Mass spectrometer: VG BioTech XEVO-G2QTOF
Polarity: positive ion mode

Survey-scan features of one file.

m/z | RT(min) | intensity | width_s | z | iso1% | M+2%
171.151 | 10.21 | 1.5e2 | 2 | - | - | -
224.165 | 10.22 | 2.6e2 | 2 | - | - | -
449.108 | 10.22 | 1.9e2 | 1 | - | - | -
163.038 | 10.22 | 2.2e2 | 2 | - | - | -
182.964 | 10.22 | 2.0e2 | 1 | - | - | -
381.081 | 10.22 | 1.8e2 | 7 | - | - | -
148.062 | 10.23 | 2.2e2 | 1 | - | - | -
141.980 | 10.23 | 1.9e2 | 2 | - | - | -
255.229 | 10.23 | 1.2e2 | 6 | - | - | -
132.530 | 10.23 | 1.5e2 | 3 | - | - | -
174.956 | 10.23 | 1.2e2 | 2 | - | - | -
91.503 | 10.24 | 2.9e2 | 4 | - | - | -
113.014 | 10.24 | 2.0e2 | 4 | - | - | -
151.034 | 10.24 | 2.0e2 | 6 | - | - | -
131.536 | 10.24 | 1.4e2 | 4 | - | - | -
131.532 | 10.24 | 2.5e2 | 4 | - | - | -
223.991 | 10.24 | 2.5e2 | 3 | - | - | -
114.017 | 10.24 | 1.8e2 | 3 | - | - | -
90.502 | 10.24 | 2.6e2 | 2 | - | - | -
121.064 | 10.24 | 1.8e2 | 3 | - | - | -
111.522 | 10.27 | 3.3e2 | 3 | - | - | -
169.085 | 10.27 | 2.3e2 | 3 | - | - | -
149.024 | 10.27 | 1.4e2 | 4 | - | - | -
321.219 | 10.28 | 1.9e2 | 2 | - | - | -
701.278 | 10.28 | 2.6e2 | 3 | 1 | 37 | -
267.267 | 10.28 | 1.5e2 | 1 | - | - | -
284.262 | 10.29 | 1.6e2 | 2 | - | - | -
90.508 | 10.30 | 5.3e2 | 1 | - | - | -
186.980 | 10.30 | 3.2e2 | 14 | - | - | -
148.059 | 10.30 | 2.5e2 | 2 | - | - | -
110.020 | 10.30 | 2.2e2 | 3 | - | - | -
176.090 | 10.30 | 1.8e2 | 1 | - | - | -
182.962 | 10.30 | 1.3e2 | 1 | - | - | -
141.984 | 10.30 | 2.1e2 | 3 | - | - | -
91.501 | 10.30 | 1.7e2 | 5 | - | - | -
130.046 | 10.30 | 1.7e2 | 5 | - | - | -
188.956 | 10.30 | 1.2e2 | 1 | - | - | -
701.300 | 10.30 | 1.2e2 | 2 | - | - | -
112.517 | 10.31 | 2.5e2 | 2 | - | - | -
121.062 | 10.31 | 1.6e2 | 1 | - | - | -
128.108 | 10.31 | 1.2e2 | 3 | - | - | -
90.505 | 10.31 | 6.0e2 | 1 | - | - | -
284.911 | 10.31 | 2.0e2 | 6 | - | - | -
279.231 | 10.31 | 1.4e2 | 1 | - | - | -
160.095 | 10.31 | 1.3e2 | 1 | - | - | -
147.932 | 10.32 | 1.4e2 | 4 | - | - | -
132.530 | 10.32 | 1.4e2 | 4 | - | - | -
190.960 | 10.32 | 1.2e2 | 2 | - | - | -
182.966 | 10.32 | 1.6e2 | 4 | - | - | -
156.988 | 10.33 | 1.6e2 | 2 | - | - | -
176.092 | 10.33 | 2.4e2 | 1 | - | - | -
156.991 | 10.34 | 1.6e2 | 2 | - | - | -
190.957 | 10.34 | 2.2e2 | 3 | - | - | -
188.959 | 10.34 | 1.8e2 | 1 | - | - | -
140.996 | 10.34 | 2.3e2 | 3 | - | - | -
151.034 | 10.35 | 1.2e2 | 1 | - | - | -
283.263 | 10.36 | 7.0e2 | 9 | - | - | -
142.119 | 10.36 | 2.3e2 | 1 | - | - | -
160.099 | 10.36 | 1.4e2 | 3 | - | - | -
623.249 | 10.37 | 3.9e2 | 4 | - | - | -
381.083 | 10.37 | 2.0e2 | 1 | - | - | -
622.245 | 10.37 | 1.3e2 | 1 | - | - | -
255.235 | 10.38 | 1.5e2 | 2 | - | - | -
149.020 | 10.38 | 1.3e2 | 2 | - | - | -
623.265 | 10.38 | 3.9e2 | 2 | - | - | -
141.981 | 10.38 | 2.7e2 | 1 | - | - | -
186.983 | 10.38 | 2.5e2 | 5 | - | - | -
91.501 | 10.38 | 1.6e2 | 3 | - | - | -
160.094 | 10.38 | 1.4e2 | 5 | - | - | -
185.989 | 10.38 | 1.2e2 | 2 | - | - | -
121.063 | 10.38 | 1.8e2 | 5 | - | - | -
160.984 | 10.38 | 1.5e2 | 1 | - | - | -
149.930 | 10.38 | 1.3e2 | 4 | - | - | -
355.105 | 10.38 | 1.3e2 | 2 | - | - | -
176.094 | 10.39 | 1.6e2 | 2 | - | - | -
190.962 | 10.40 | 1.3e2 | 1 | - | - | -
151.035 | 10.40 | 1.9e2 | 3 | - | - | -
321.219 | 10.40 | 1.3e2 | 1 | - | - | -
101.071 | 10.41 | 1.4e2 | 1 | - | - | -
142.123 | 10.41 | 2.9e2 | 3 | - | - | -
148.062 | 10.41 | 2.4e2 | 2 | - | - | -
110.021 | 10.44 | 4.3e2 | 3 | - | - | -
94.045 | 10.44 | 3.2e2 | 5 | - | - | -
114.017 | 10.44 | 1.9e2 | 6 | - | - | -
92.502 | 10.44 | 1.2e2 | 3 | - | - | -
163.042 | 10.45 | 1.6e2 | 2 | - | - | -
147.929 | 10.45 | 1.3e2 | 2 | - | - | -
241.216 | 10.45 | 1.2e2 | 5 | - | - | -
283.267 | 10.46 | 5.0e2 | 5 | - | - | -
130.049 | 10.46 | 2.5e2 | 5 | - | - | -
148.058 | 10.46 | 1.9e2 | 2 | - | - | -
182.960 | 10.46 | 1.8e2 | 7 | - | - | -
132.532 | 10.46 | 1.7e2 | 2 | - | - | -
173.131 | 10.46 | 3.7e2 | 4 | - | - | -
624.265 | 10.46 | 1.4e2 | 5 | - | - | -
91.501 | 10.47 | 2.6e2 | 1 | - | - | -
639.281 | 10.47 | 1.7e2 | 6 | - | - | -
171.152 | 10.47 | 1.4e2 | 1 | - | - | -
639.233 | 10.48 | 1.5e2 | 1 | - | - | -
116.070 | 10.48 | 1.5e2 | 2 | - | - | -
223.990 | 10.48 | 3.0e2 | 3 | - | - | -
91.503 | 10.48 | 2.0e2 | 2 | - | - | -
188.955 | 10.48 | 1.8e2 | 4 | - | - | -
148.061 | 10.48 | 1.7e2 | 2 | - | - | -
611.165 | 10.49 | 1.7e2 | 1 | - | - | -
90.508 | 10.49 | 4.4e2 | 2 | - | - | -
639.255 | 10.49 | 4.2e2 | 3 | - | - | -
223.987 | 10.49 | 2.8e2 | 2 | - | - | -
284.911 | 10.49 | 1.9e2 | 3 | - | - | -
85.076 | 10.49 | 1.3e2 | 2 | - | - | -
149.022 | 10.49 | 1.2e2 | 6 | - | - | -
255.212 | 10.50 | 1.5e2 | 1 | - | - | -
184.987 | 10.50 | 5.8e2 | 2 | - | - | -
113.016 | 10.50 | 3.6e2 | 4 | - | - | -
267.267 | 10.50 | 2.5e2 | 3 | - | - | -
195.994 | 10.50 | 1.5e2 | 2 | - | - | -
624.283 | 10.50 | 1.3e2 | 4 | - | - | -
140.994 | 10.51 | 1.6e2 | 5 | - | - | -
173.135 | 10.51 | 1.4e2 | 2 | - | - | -
169.087 | 10.51 | 1.4e2 | 2 | - | - | -
131.533 | 10.52 | 3.0e2 | 3 | - | - | -
149.932 | 10.52 | 1.3e2 | 4 | - | - | -
223.991 | 10.53 | 4.2e2 | 2 | - | - | -
148.060 | 10.53 | 1.6e2 | 3 | - | - | -
184.983 | 10.53 | 6.0e2 | 2 | - | - | -
112.518 | 10.53 | 3.5e2 | 1 | - | - | -
110.019 | 10.53 | 1.9e2 | 4 | - | - | -
156.988 | 10.53 | 1.8e2 | 3 | - | - | -
160.981 | 10.53 | 1.3e2 | 3 | - | - | -
182.961 | 10.54 | 1.7e2 | 4 | - | - | -
199.170 | 10.54 | 1.4e2 | 1 | - | - | -
163.035 | 10.54 | 2.1e2 | 2 | - | - | -
449.107 | 10.54 | 1.8e2 | 2 | - | - | -
188.956 | 10.54 | 1.7e2 | 4 | - | - | -
163.038 | 10.55 | 2.0e2 | 20 | - | - | -
381.081 | 10.55 | 1.8e2 | 2 | - | - | -
639.265 | 10.55 | 1.5e2 | 2 | - | - | -
190.957 | 10.55 | 2.9e2 | 1 | - | - | -
90.508 | 10.55 | 3.8e2 | 2 | - | - | -
281.254 | 10.55 | 1.6e2 | 1 | 1 | 26 | -
267.270 | 10.56 | 1.8e2 | 2 | - | - | -
178.987 | 10.56 | 1.2e2 | 5 | - | - | -
223.984 | 10.56 | 2.6e2 | 2 | - | - | -
301.210 | 10.56 | 1.2e2 | 1 | - | - | -
132.529 | 10.57 | 1.6e2 | 2 | - | - | -
91.502 | 10.57 | 2.5e2 | 5 | - | - | -
142.120 | 10.57 | 1.2e2 | 3 | - | - | -
163.036 | 10.57 | 2.2e2 | 1 | - | - | -
195.991 | 10.57 | 1.9e2 | 4 | - | - | -
169.085 | 10.57 | 1.9e2 | 4 | - | - | -
186.976 | 10.57 | 1.7e2 | 3 | - | - | -
111.117 | 10.57 | 1.6e2 | 5 | - | - | -
131.533 | 10.58 | 2.7e2 | 1 | - | - | -
267.264 | 10.58 | 2.2e2 | 3 | - | - | -
99.511 | 10.58 | 1.2e2 | 3 | - | - | -
623.249 | 10.59 | 7.4e2 | 3 | 1 | 39 | -
110.020 | 10.59 | 2.5e2 | 4 | - | - | -
140.996 | 10.59 | 2.2e2 | 5 | - | - | -
622.248 | 10.59 | 2.1e2 | 2 | - | - | -
153.128 | 10.59 | 1.3e2 | 3 | - | - | -
141.985 | 10.59 | 1.8e2 | 6 | - | - | -
199.167 | 10.59 | 1.8e2 | 3 | - | - | -
85.074 | 10.59 | 1.2e2 | 5 | - | - | -
268.269 | 10.59 | 1.2e2 | 2 | - | - | -
101.072 | 10.62 | 1.7e2 | 2 | - | - | -
265.251 | 10.62 | 1.4e2 | 4 | - | - | -
178.991 | 10.62 | 1.3e2 | 2 | - | - | -
661.284 | 10.62 | 1.2e2 | 3 | - | - | -
182.964 | 10.63 | 2.8e2 | 4 | - | - | -
141.981 | 10.63 | 2.4e2 | 8 | - | - | -
224.166 | 10.63 | 1.6e2 | 3 | - | - | -
165.979 | 10.63 | 1.2e2 | 3 | - | - | -
90.500 | 10.64 | 2.2e2 | 2 | - | - | -
149.928 | 10.64 | 1.5e2 | 3 | - | - | -
110.024 | 10.64 | 1.2e2 | 4 | - | - | -
169.086 | 10.64 | 1.8e2 | 4 | - | - | -
158.961 | 10.65 | 1.5e2 | 2 | - | - | -
140.994 | 10.65 | 2.7e2 | 5 | - | - | -
171.150 | 10.65 | 1.3e2 | 3 | - | - | -
90.505 | 10.65 | 6.3e2 | 4 | - | - | -
284.912 | 10.66 | 2.8e2 | 4 | - | - | -
284.270 | 10.66 | 1.2e2 | 2 | - | - | -
148.061 | 10.67 | 1.3e2 | 1 | - | - | -
101.069 | 10.67 | 1.2e2 | 3 | - | - | -
182.959 | 10.67 | 2.7e2 | 4 | - | - | -
132.535 | 10.67 | 1.4e2 | 2 | - | - | -
190.960 | 10.67 | 1.3e2 | 3 | - | - | -
184.986 | 10.68 | 7.7e2 | 16 | - | - | -
283.264 | 10.68 | 6.0e2 | 3 | - | - | -
91.505 | 10.68 | 1.9e2 | 2 | - | - | -
188.957 | 10.68 | 1.5e2 | 3 | - | - | -
142.122 | 10.68 | 2.0e2 | 2 | - | - | -
85.077 | 10.68 | 2.0e2 | 1 | - | - | -
141.981 | 10.69 | 1.9e2 | 2 | - | - | -
114.017 | 10.69 | 1.6e2 | 2 | - | - | -
110.019 | 10.69 | 1.7e2 | 3 | - | - | -
141.985 | 10.70 | 2.1e2 | 2 | - | - | -
156.991 | 10.70 | 2.0e2 | 5 | - | - | -
143.959 | 10.70 | 1.6e2 | 2 | - | - | -
109.521 | 10.70 | 1.5e2 | 4 | - | - | -
160.984 | 10.70 | 1.4e2 | 2 | - | - | -
267.262 | 10.70 | 1.3e2 | 3 | - | - | -
139.987 | 10.71 | 5.4e2 | 24 | - | - | -
173.131 | 10.71 | 1.2e2 | 2 | - | - | -
99.511 | 10.71 | 1.2e2 | 2 | - | - | -
283.258 | 10.71 | 2.9e2 | 2 | - | - | -
267.273 | 10.71 | 1.4e2 | 3 | - | - | -
111.521 | 10.71 | 6.1e2 | 7 | - | - | -
90.507 | 10.72 | 4.7e2 | 3 | - | - | -
186.981 | 10.72 | 3.9e2 | 6 | - | - | -
131.533 | 10.72 | 2.2e2 | 6 | - | - | -
102.128 | 10.72 | 1.7e2 | 1 | - | - | -
188.956 | 10.72 | 1.7e2 | 3 | - | - | -
91.502 | 10.73 | 2.7e2 | 5 | - | - | -
101.070 | 10.73 | 1.3e2 | 7 | - | - | -
110.022 | 10.74 | 1.8e2 | 2 | - | - | -
190.955 | 10.74 | 1.3e2 | 4 | - | - | -
113.016 | 10.74 | 3.0e2 | 4 | - | - | -
140.994 | 10.74 | 1.9e2 | 2 | - | - | -
255.228 | 10.74 | 1.8e2 | 1 | - | - | -
160.984 | 10.74 | 1.5e2 | 2 | - | - | -
112.519 | 10.75 | 3.6e2 | 7 | - | - | -
224.167 | 10.75 | 3.2e2 | 5 | - | - | -
90.504 | 10.75 | 4.2e2 | 4 | - | - | -
284.910 | 10.75 | 3.3e2 | 4 | - | - | -
141.981 | 10.76 | 1.7e2 | 5 | - | - | -
90.507 | 10.76 | 3.3e2 | 3 | - | - | -
684.498 | 10.80 | 1.7e2 | 2 | - | - | -
1213.502 | 10.81 | 2.3e2 | 4 | - | - | -
1214.527 | 10.81 | 1.2e2 | 4 | - | - | -
169.086 | 10.81 | 2.2e2 | 6 | - | - | -
639.427 | 10.82 | 1.6e2 | 5 | - | - | -
637.267 | 10.82 | 2.6e2 | 5 | - | - | -
715.288 | 10.84 | 2.4e2 | 3 | - | - | -
142.121 | 10.84 | 2.0e2 | 1 | - | - | -
636.264 | 10.84 | 2.0e2 | 3 | - | - | -
281.242 | 10.85 | 2.0e2 | 4 | - | - | -
812.536 | 10.85 | 1.7e2 | 3 | - | - | -
621.270 | 10.85 | 1.3e2 | 2 | - | - | -
227.194 | 10.85 | 1.2e2 | 5 | - | - | -
526.439 | 10.85 | 1.2e2 | 3 | - | - | -
319.286 | 10.85 | 1.2e2 | 8 | - | - | -
182.965 | 10.85 | 1.4e2 | 4 | - | - | -
459.317 | 10.85 | 1.2e2 | 5 | - | - | -
280.264 | 10.86 | 6.4e2 | 4 | - | - | -
255.234 | 10.86 | 4.8e2 | 5 | - | - | -
263.239 | 10.86 | 2.3e2 | 9 | - | - | -
715.300 | 10.87 | 2.5e2 | 8 | - | - | -
121.064 | 10.87 | 2.2e2 | 9 | - | - | -
635.410 | 10.87 | 2.0e2 | 7 | - | - | -
733.321 | 10.87 | 1.6e2 | 6 | - | - | -
415.278 | 10.87 | 1.6e2 | 2 | - | - | -
509.396 | 10.87 | 1.5e2 | 2 | - | - | -
280.254 | 10.87 | 1.3e2 | 6 | - | - | -
381.088 | 10.87 | 1.2e2 | 3 | - | - | -
605.250 | 10.88 | 3.1e2 | 4 | - | - | -
547.369 | 10.88 | 2.7e2 | 9 | - | - | -
605.226 | 10.88 | 2.3e2 | 3 | - | - | -
299.258 | 10.88 | 1.3e2 | 6 | - | - | -
591.386 | 10.89 | 3.1e2 | 9 | - | - | -
465.375 | 10.89 | 2.1e2 | 3 | - | - | -
570.464 | 10.89 | 2.0e2 | 9 | - | - | -
109.522 | 10.89 | 1.8e2 | 2 | - | - | -
123.116 | 10.89 | 1.6e2 | 8 | - | - | -
548.363 | 10.89 | 1.3e2 | 4 | - | - | -
407.296 | 10.89 | 1.2e2 | 3 | - | - | -
623.288 | 10.89 | 6.6e2 | 4 | - | - | -
297.245 | 10.89 | 4.4e2 | 5 | - | - | -
465.383 | 10.89 | 2.9e2 | 5 | 1 | 42 | -
415.287 | 10.89 | 2.7e2 | 3 | - | - | -
227.200 | 10.89 | 2.3e2 | 7 | - | - | -
445.121 | 10.89 | 2.0e2 | 6 | - | - | -
95.086 | 10.89 | 1.4e2 | 9 | - | - | -
185.190 | 10.89 | 1.4e2 | 6 | - | - | -
653.449 | 10.90 | 7.7e2 | 3 | 1 | 49 | -
279.231 | 10.90 | 5.6e2 | 13 | - | - | -
503.332 | 10.90 | 5.1e2 | 7 | 1 | 34 | -
624.291 | 10.90 | 4.7e2 | 1 | - | - | -
352.321 | 10.90 | 3.1e2 | 5 | - | - | -
223.990 | 10.90 | 2.3e2 | 8 | - | - | -
213.226 | 10.90 | 1.3e2 | 6 | - | - | -
377.326 | 10.91 | 7.1e2 | 8 | 1 | 39 | -
249.258 | 10.91 | 4.7e2 | 7 | - | - | -
421.352 | 10.91 | 3.5e2 | 5 | - | - | -
371.259 | 10.91 | 3.1e2 | 4 | - | - | -
255.229 | 10.91 | 3.0e2 | 7 | - | - | -
610.278 | 10.91 | 2.6e2 | 4 | - | - | -
235.206 | 10.91 | 2.2e2 | 3 | - | - | -
679.433 | 10.91 | 2.0e2 | 5 | - | - | -
657.282 | 10.91 | 2.0e2 | 4 | - | - | -
321.225 | 10.91 | 1.2e2 | 8 | - | - | -
333.299 | 10.94 | 3.9e2 | 8 | - | - | -
153.127 | 10.94 | 3.3e2 | 9 | - | - | -
171.140 | 10.94 | 2.9e2 | 8 | - | - | -
547.350 | 10.94 | 2.4e2 | 8 | - | - | -
685.286 | 10.94 | 2.3e2 | 7 | - | - | -
268.080 | 10.94 | 2.1e2 | 9 | - | - | -
614.483 | 10.94 | 1.8e2 | 9 | - | - | -
235.135 | 10.94 | 1.7e2 | 7 | - | - | -
527.442 | 10.94 | 1.5e2 | 6 | - | - | -
247.244 | 10.94 | 1.4e2 | 5 | - | - | -
655.256 | 10.94 | 1.4e2 | 15 | - | - | -
482.405 | 10.95 | 5.4e2 | 7 | 1 | 32 | -
297.241 | 10.95 | 4.8e2 | 10 | - | - | -
110.019 | 10.95 | 3.8e2 | 11 | - | - | -
526.430 | 10.95 | 3.6e2 | 7 | - | - | -
621.264 | 10.95 | 3.3e2 | 5 | - | - | -
635.418 | 10.95 | 2.4e2 | 5 | - | - | -
433.149 | 10.95 | 2.4e2 | 13 | - | - | -
295.222 | 10.95 | 2.1e2 | 8 | - | - | -
335.194 | 10.95 | 1.7e2 | 6 | - | - | -
151.095 | 10.95 | 1.6e2 | 8 | - | - | -
149.023 | 10.96 | 6.0e2 | 8 | - | - | -
415.277 | 10.96 | 4.4e2 | 5 | - | - | -
438.380 | 10.96 | 4.0e2 | 10 | - | - | -
622.264 | 10.96 | 2.5e2 | 8 | - | - | -
158.118 | 10.96 | 1.4e2 | 6 | - | - | -
170.098 | 10.96 | 1.2e2 | 4 | - | - | -
655.306 | 10.98 | 4.0e2 | 12 | - | - | -
421.360 | 10.98 | 2.2e2 | 4 | - | - | -
652.273 | 10.98 | 2.1e2 | 8 | - | - | -
669.313 | 10.98 | 1.7e2 | 8 | - | - | -
177.054 | 10.98 | 1.6e2 | 8 | - | - | -
670.291 | 10.99 | 6.6e2 | 5 | - | - | -
565.148 | 10.99 | 3.1e2 | 8 | - | - | -
241.216 | 10.99 | 1.8e2 | 12 | - | - | -
195.124 | 10.99 | 1.7e2 | 12 | - | - | -
170.094 | 10.99 | 1.6e2 | 10 | - | - | -
279.097 | 10.99 | 1.6e2 | 22 | - | - | -
245.110 | 10.99 | 1.6e2 | 7 | - | - | -
643.271 | 11.01 | 6.3e2 | 8 | - | - | -
659.276 | 11.01 | 3.7e2 | 4 | - | - | -
137.132 | 11.01 | 2.0e2 | 9 | - | - | -
199.176 | 11.01 | 1.4e2 | 8 | - | - | -
251.186 | 11.01 | 1.2e2 | 22 | - | - | -
459.297 | 11.01 | 1.2e2 | 14 | - | - | -
171.148 | 11.02 | 5.7e2 | 20 | - | - | -
339.351 | 11.02 | 3.8e2 | 7 | - | - | -
153.135 | 11.02 | 3.3e2 | 21 | - | - | -
679.445 | 11.02 | 1.8e2 | 10 | - | - | -
509.180 | 11.02 | 1.5e2 | 4 | - | - | -
719.360 | 11.02 | 1.5e2 | 9 | - | - | -
354.404 | 11.02 | 1.4e2 | 25 | - | - | -
100.077 | 11.02 | 1.3e2 | 12 | - | - | -
363.158 | 11.02 | 1.2e2 | 8 | - | - | -
525.232 | 11.03 | 3.4e2 | 12 | - | - | -
699.297 | 11.03 | 3.0e2 | 10 | - | - | -
254.153 | 11.03 | 2.1e2 | 11 | - | - | -
169.085 | 11.03 | 1.8e2 | 14 | - | - | -
279.158 | 11.03 | 1.8e2 | 9 | - | - | -
226.173 | 11.03 | 1.7e2 | 13 | - | - | -
293.212 | 11.03 | 1.6e2 | 12 | - | - | -
626.264 | 11.07 | 7.2e2 | 9 | - | - | -
85.076 | 11.07 | 7.1e2 | 28 | - | - | -
289.140 | 11.07 | 2.4e2 | 17 | - | - | -
235.138 | 11.07 | 2.1e2 | 5 | - | - | -
805.345 | 11.07 | 1.6e2 | 11 | - | - | -
669.253 | 11.09 | 5.9e2 | 11 | - | - | -
685.251 | 11.09 | 3.1e2 | 7 | - | - | -
627.281 | 11.09 | 2.1e2 | 12 | - | - | -
236.142 | 11.09 | 1.7e2 | 15 | - | - | -
189.961 | 11.09 | 1.6e2 | 10 | - | - | -
140.105 | 11.09 | 1.3e2 | 15 | - | - | -
182.981 | 11.09 | 1.3e2 | 17 | - | - | -
1229.523 | 11.12 | 6.5e2 | 7 | - | - | -
1230.546 | 11.12 | 6.3e2 | 6 | - | - | -
202.181 | 11.12 | 5.2e2 | 16 | - | - | -
256.259 | 11.12 | 2.4e2 | 13 | - | - | -
254.157 | 11.12 | 2.2e2 | 30 | - | - | -
309.206 | 11.12 | 1.3e2 | 10 | - | - | -
668.290 | 11.12 | 1.3e2 | 12 | - | - | -
691.248 | 11.12 | 1.2e2 | 12 | - | - | -
639.291 | 11.14 | 3.2e2 | 10 | - | - | -
200.164 | 11.14 | 1.8e2 | 13 | - | - | -
144.981 | 11.15 | 7.8e2 | 43 | - | - | -
625.253 | 11.15 | 3.1e2 | 16 | - | - | -
142.098 | 11.15 | 2.4e2 | 13 | - | - | -
245.115 | 11.15 | 2.2e2 | 11 | - | - | -
687.266 | 11.15 | 2.2e2 | 14 | - | - | -
136.021 | 11.15 | 2.1e2 | 14 | - | - | -
203.185 | 11.15 | 1.5e2 | 19 | - | - | -
686.261 | 11.15 | 1.4e2 | 7 | - | - | -
642.263 | 11.19 | 4.2e2 | 15 | - | - | -
273.132 | 11.19 | 4.1e2 | 7 | - | - | -
675.263 | 11.19 | 3.0e2 | 7 | - | - | -
767.487 | 11.19 | 1.8e2 | 11 | - | - | -
225.168 | 11.21 | 3.6e2 | 22 | - | - | -
200.169 | 11.21 | 2.3e2 | 14 | - | - | -
651.285 | 11.21 | 1.7e2 | 6 | - | - | -
272.276 | 11.21 | 1.3e2 | 9 | - | - | -
673.280 | 11.23 | 7.1e2 | 8 | - | - | -
226.180 | 11.23 | 3.0e2 | 10 | - | - | -
228.196 | 11.23 | 1.8e2 | 8 | - | - | -
235.173 | 11.23 | 1.6e2 | 8 | - | - | -
234.961 | 11.23 | 1.2e2 | 5 | - | - | -
632.247 | 11.24 | 3.9e2 | 7 | - | - | -
637.256 | 11.24 | 3.6e2 | 9 | 1 | 59 | -
136.025 | 11.24 | 1.4e2 | 13 | - | - | -
399.173 | 11.24 | 1.3e2 | 11 | - | - | -
135.079 | 11.25 | 1.7e2 | 13 | - | - | -
